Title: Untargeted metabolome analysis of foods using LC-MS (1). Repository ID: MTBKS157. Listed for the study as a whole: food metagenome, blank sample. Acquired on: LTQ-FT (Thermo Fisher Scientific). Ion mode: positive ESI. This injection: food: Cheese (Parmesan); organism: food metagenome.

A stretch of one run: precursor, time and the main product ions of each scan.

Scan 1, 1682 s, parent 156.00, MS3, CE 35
110.0087;999

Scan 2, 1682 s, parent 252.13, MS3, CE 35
166.0589;29 224.0927;999

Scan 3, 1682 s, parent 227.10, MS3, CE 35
116.0203;223 181.0952;166 209.0417;999

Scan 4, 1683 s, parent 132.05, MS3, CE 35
85.9913;999 114.5887;79

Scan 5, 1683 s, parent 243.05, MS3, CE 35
129.0555;79 132.0509;72 197.0335;999 225.0130;719

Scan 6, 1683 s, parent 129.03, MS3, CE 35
84.0130;999

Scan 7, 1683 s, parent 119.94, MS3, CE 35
92.8301;999 102.9890;400

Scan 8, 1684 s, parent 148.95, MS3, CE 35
131.0165;999

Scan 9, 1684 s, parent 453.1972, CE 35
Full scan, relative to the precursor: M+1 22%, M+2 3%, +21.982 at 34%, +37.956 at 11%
181.1520;25 209.1047;81 227.0187;999 435.0031;25

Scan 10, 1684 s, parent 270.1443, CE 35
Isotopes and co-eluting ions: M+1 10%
110.0181;79 156.0559;999 224.1012;880 252.0856;900

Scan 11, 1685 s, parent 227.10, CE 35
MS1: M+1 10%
115.9391;210 181.0765;135 209.0663;999

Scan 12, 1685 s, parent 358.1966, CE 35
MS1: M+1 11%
131.9418;38 227.0464;999

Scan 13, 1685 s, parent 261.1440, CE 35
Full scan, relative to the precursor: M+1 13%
129.0576;35 243.0777;999 244.0704;23

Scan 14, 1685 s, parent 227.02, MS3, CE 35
116.0714;189 181.0455;164 209.0641;999

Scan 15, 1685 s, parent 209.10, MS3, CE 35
181.0370;999 203.1671;27

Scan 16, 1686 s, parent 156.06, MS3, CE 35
95.1045;22 110.0077;999 137.9221;23

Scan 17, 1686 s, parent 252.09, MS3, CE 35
165.8666;22 224.1142;999

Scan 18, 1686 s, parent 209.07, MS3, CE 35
181.0949;999

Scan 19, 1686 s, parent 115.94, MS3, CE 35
69.9729;999

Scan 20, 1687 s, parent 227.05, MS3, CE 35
115.9509;195 181.0494;141 209.0497;999

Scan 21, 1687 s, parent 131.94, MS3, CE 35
86.0159;999 89.7481;85

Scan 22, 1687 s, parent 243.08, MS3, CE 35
129.0809;53 132.0246;76 197.1210;999 224.9671;646

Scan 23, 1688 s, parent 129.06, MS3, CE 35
83.9578;999 100.9571;150

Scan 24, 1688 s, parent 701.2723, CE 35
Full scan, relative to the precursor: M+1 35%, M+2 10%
249.1180;70 475.1215;999 570.2455;64 581.5026;49 683.4755;51

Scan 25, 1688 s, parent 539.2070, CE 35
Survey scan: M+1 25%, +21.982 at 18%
317.8701;30 430.9344;218 521.0452;999 530.5792;28

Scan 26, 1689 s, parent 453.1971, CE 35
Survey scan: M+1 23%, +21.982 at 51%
181.0282;29 209.0685;70 227.0560;999

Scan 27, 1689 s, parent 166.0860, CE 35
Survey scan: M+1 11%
119.9607;999 148.9896;92

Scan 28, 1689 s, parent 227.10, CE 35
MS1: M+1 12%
115.9986;211 180.9886;128 209.0143;999

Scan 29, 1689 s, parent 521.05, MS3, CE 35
150.3027;136 168.0777;76 186.0206;246 204.3208;218 210.0437;666 225.1579;189 227.9333;550 273.0886;132 308.8446;63 311.9537;130
318.0444;443 353.5105;107 370.9032;370 372.1551;376 413.1780;999 430.9467;897 503.5751;163

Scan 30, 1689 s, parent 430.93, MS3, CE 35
204.0323;734 354.0949;785 371.2980;703 412.6284;999 413.2584;886 416.5347;224

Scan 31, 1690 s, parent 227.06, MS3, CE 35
116.0299;252 181.0271;125 209.1530;999

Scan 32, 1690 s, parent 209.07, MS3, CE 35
181.1187;999

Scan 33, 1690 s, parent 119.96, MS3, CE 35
90.6236;203 92.8760;999 102.9379;779

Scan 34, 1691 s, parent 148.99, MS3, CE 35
106.8783;33 130.9902;999

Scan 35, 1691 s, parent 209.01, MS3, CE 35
181.0268;999

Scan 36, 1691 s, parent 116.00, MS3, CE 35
69.9141;999

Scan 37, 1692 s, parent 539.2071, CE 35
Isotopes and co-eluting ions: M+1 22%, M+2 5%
204.0352;33 210.0499;36 317.9639;90 335.9038;28 413.2573;35 430.9935;184 520.9883;999

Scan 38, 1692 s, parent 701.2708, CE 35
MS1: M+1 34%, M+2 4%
244.1828;440 672.5523;999

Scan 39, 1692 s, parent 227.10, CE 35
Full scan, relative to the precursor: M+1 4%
115.9286;171 180.9899;129 209.0400;999

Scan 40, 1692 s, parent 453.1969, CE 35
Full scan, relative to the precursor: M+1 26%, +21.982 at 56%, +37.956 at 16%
181.0228;25 209.0508;89 227.1635;999

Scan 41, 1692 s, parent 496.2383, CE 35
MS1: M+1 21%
154.0280;70 211.0633;26 228.2502;59 249.7549;31 252.9025;47 270.1121;999 273.3343;129 349.1938;153 368.1472;47 450.1604;86
452.2722;307 461.4380;32 464.2282;69 477.4624;128 478.3050;24 484.3317;97

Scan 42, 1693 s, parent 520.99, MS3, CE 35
168.0136;389 204.2154;728 210.0877;629 222.1634;398 227.9595;865 264.1443;186 312.0757;214 354.2030;999 371.5236;292 372.2513;433
413.2408;719 430.8284;448

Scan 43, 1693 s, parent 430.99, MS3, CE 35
167.8910;111 222.1349;184 246.3064;145 312.2333;330 371.0175;119 413.1580;999

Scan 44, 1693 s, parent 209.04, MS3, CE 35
181.0700;999

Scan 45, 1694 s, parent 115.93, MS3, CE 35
69.8856;999

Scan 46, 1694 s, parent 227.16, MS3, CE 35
115.9639;214 181.0643;155 209.0792;999

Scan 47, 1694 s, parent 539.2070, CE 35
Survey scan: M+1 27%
210.0156;33 318.1570;82 413.1892;67 431.0027;259 520.5372;115 521.1549;999

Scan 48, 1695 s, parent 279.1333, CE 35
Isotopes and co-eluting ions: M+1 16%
116.0050;542 121.0139;21 136.0486;199 147.0236;61 220.0407;21 261.0925;23 262.1225;999

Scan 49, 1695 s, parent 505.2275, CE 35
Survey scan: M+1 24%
279.2057;999

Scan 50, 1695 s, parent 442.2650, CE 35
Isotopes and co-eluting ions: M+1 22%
213.0342;56 217.2082;29 230.0837;999 231.1422;815 397.2792;30 425.2165;29

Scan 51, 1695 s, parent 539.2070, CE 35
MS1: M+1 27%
168.0631;28 279.3200;47 337.0819;31 430.9489;68 431.8928;229 492.3707;49 497.0289;35 522.0826;999 523.4948;41

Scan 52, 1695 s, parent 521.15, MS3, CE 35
150.1980;86 156.4761;85 203.9360;999 210.0628;453 228.1990;245 294.0820;790 318.1157;741 353.2939;140 353.9369;521 371.2703;606
372.2904;76 413.1485;723 430.9470;705

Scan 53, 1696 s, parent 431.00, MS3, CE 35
209.9969;585 353.0629;583 354.3888;999 370.8252;876 372.1323;316

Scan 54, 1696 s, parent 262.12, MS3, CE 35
114.0010;111 121.0448;66 146.9883;310 216.1997;93 220.0660;70 234.1335;999

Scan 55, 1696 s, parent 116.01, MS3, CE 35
69.9411;999

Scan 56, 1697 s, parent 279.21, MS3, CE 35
115.9454;630 120.7188;32 136.0627;254 146.9296;94 177.8078;21 233.9639;57 235.4136;22 242.7256;27 262.2021;999

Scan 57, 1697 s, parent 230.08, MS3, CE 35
114.9835;28 115.8770;111 132.9693;229 211.9565;30 213.2006;999

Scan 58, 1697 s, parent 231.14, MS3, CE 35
69.9372;209 115.9140;64 132.8961;238 133.7342;26 196.1708;63 213.1237;69 214.1516;999

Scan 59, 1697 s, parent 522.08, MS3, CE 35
204.0800;999 211.1220;836 285.0067;145 314.1465;333 317.8844;314 363.1866;244 414.1136;344 432.2368;489

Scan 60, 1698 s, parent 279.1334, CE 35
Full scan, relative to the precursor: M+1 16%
115.9923;486 135.9387;244 146.9439;55 234.1613;23 262.1286;999
